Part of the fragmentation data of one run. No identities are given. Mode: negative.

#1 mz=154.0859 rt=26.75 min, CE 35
idx	m/z (Th)	int
1	54.3373	6
2	77.1542	7
3	110.0598	9
4	127.0252	16
5	140.6402	7
6	154.0862	100

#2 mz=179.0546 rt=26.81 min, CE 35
idx	m/z (Th)	int
1	69.0269	71
2	87.0072	71
3	120.9821	70
4	134.9723	90
5	179.0545	100

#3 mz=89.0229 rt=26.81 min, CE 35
idx	m/z (Th)	int
1	66.0183	4
2	71.0122	4
3	73.0099	6
4	89.0230	100

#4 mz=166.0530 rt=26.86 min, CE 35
idx	m/z (Th)	int
1	68.9943	5
2	79.9558	35
3	80.9637	3
4	122.9662	1
5	166.0530	100

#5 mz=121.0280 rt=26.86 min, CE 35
idx	m/z (Th)	int
1	79.9559	18
2	93.0330	12
3	94.9915	19
4	121.0282	100

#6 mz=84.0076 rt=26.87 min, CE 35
idx	m/z (Th)	int
1	59.6364	73
2	63.2953	83
3	67.2578	71
4	70.5896	82
5	73.7757	100
6	80.4936	90

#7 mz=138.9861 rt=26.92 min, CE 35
idx	m/z (Th)	int
1	73.0279	59
2	74.9925	42
3	78.9575	100
4	113.9334	69
5	121.1624	34

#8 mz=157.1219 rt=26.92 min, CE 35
idx	m/z (Th)	int
1	56.9243	2
2	90.9697	8
3	113.0590	9
4	157.1220	100

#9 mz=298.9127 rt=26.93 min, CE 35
idx	m/z (Th)	int
1	81.0560	4
2	87.9972	4
3	110.9924	5
4	166.0531	8
5	214.9140	18
6	232.9250	8
7	259.1070	10
8	280.9027	100
9	298.9152	15

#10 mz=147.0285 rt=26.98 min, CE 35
idx	m/z (Th)	int
1	50.5822	51
2	63.8061	62
3	76.6200	63
4	90.3405	69
5	99.0745	75
6	137.3717	74
7	147.0280	100

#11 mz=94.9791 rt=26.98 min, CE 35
idx	m/z (Th)	int
1	76.9685	100
2	94.9791	74

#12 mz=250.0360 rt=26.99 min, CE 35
idx	m/z (Th)	int
1	79.9559	4
2	166.0530	100

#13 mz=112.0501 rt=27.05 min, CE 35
idx	m/z (Th)	int
1	56.9564	3
2	60.9674	3
3	68.9943	28
4	90.0493	3
5	112.0502	100

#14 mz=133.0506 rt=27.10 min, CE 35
idx	m/z (Th)	int
1	73.0278	10
2	133.0507	100

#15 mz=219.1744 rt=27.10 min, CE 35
idx	m/z (Th)	int
1	219.0954	1
2	219.1157	1
3	219.1305	1
4	219.1745	100
5	219.2659	1

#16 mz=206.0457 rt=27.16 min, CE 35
idx	m/z (Th)	int
1	79.9557	7
2	166.0530	100

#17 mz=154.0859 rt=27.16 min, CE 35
idx	m/z (Th)	int
1	53.2078	6
2	85.0027	7
3	126.6017	6
4	127.0256	11
5	154.0861	100

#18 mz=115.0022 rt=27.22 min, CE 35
idx	m/z (Th)	int
1	59.0127	4
2	68.9946	9
3	71.0124	100
4	71.0344	4
5	71.0490	12
6	115.0027	8

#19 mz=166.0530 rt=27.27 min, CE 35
idx	m/z (Th)	int
1	68.9943	5
2	79.9558	35
3	80.9637	3
4	166.0529	100

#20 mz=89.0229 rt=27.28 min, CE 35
idx	m/z (Th)	int
1	54.0241	3
2	59.0123	5
3	73.0102	8
4	89.0229	100

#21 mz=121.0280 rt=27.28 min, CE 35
idx	m/z (Th)	int
1	76.0387	12
2	79.9558	13
3	93.0329	18
4	94.9914	20
5	97.9434	13
6	119.1538	14
7	121.0281	100

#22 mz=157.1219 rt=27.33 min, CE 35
idx	m/z (Th)	int
1	62.0543	3
2	74.9536	2
3	90.9699	8
4	113.0595	10
5	157.1221	100

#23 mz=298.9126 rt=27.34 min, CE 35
idx	m/z (Th)	int
1	166.0520	6
2	202.1001	4
3	202.2317	5
4	214.9134	16
5	224.8276	5
6	232.9238	16
7	259.1070	9
8	280.9025	100
9	298.9125	13

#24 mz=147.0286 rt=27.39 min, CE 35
idx	m/z (Th)	int
1	67.0894	38
2	84.0508	46
3	87.0070	59
4	129.0167	41
5	147.0274	100

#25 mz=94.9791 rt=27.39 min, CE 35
idx	m/z (Th)	int
1	76.9686	100
2	94.9791	80

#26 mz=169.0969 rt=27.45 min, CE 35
idx	m/z (Th)	int
1	68.0126	3
2	71.0123	7
3	169.0968	100

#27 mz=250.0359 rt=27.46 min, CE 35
idx	m/z (Th)	int
1	166.0530	100

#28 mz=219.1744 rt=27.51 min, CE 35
idx	m/z (Th)	int
1	219.0867	1
2	219.1147	1
3	219.1310	1
4	219.1745	100
5	219.2025	1
6	219.2083	1
7	219.2515	1

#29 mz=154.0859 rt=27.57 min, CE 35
idx	m/z (Th)	int
1	74.9123	6
2	116.9909	6
3	127.0246	11
4	132.0177	6
5	136.9324	10
6	154.0860	100

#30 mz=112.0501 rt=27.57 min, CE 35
idx	m/z (Th)	int
1	55.0766	3
2	68.9943	26
3	70.0818	4
4	112.0502	100

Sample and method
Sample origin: Mus musculus
MS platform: Thermo Q Exactive Orbitrap
Genotype: wild type dam
Time: embryonic day 15
Health: normal pregnancy (euglycemic)
Treatment: 13C-glucose infusion of dam for 3 hours
Material: fetal brain
Project: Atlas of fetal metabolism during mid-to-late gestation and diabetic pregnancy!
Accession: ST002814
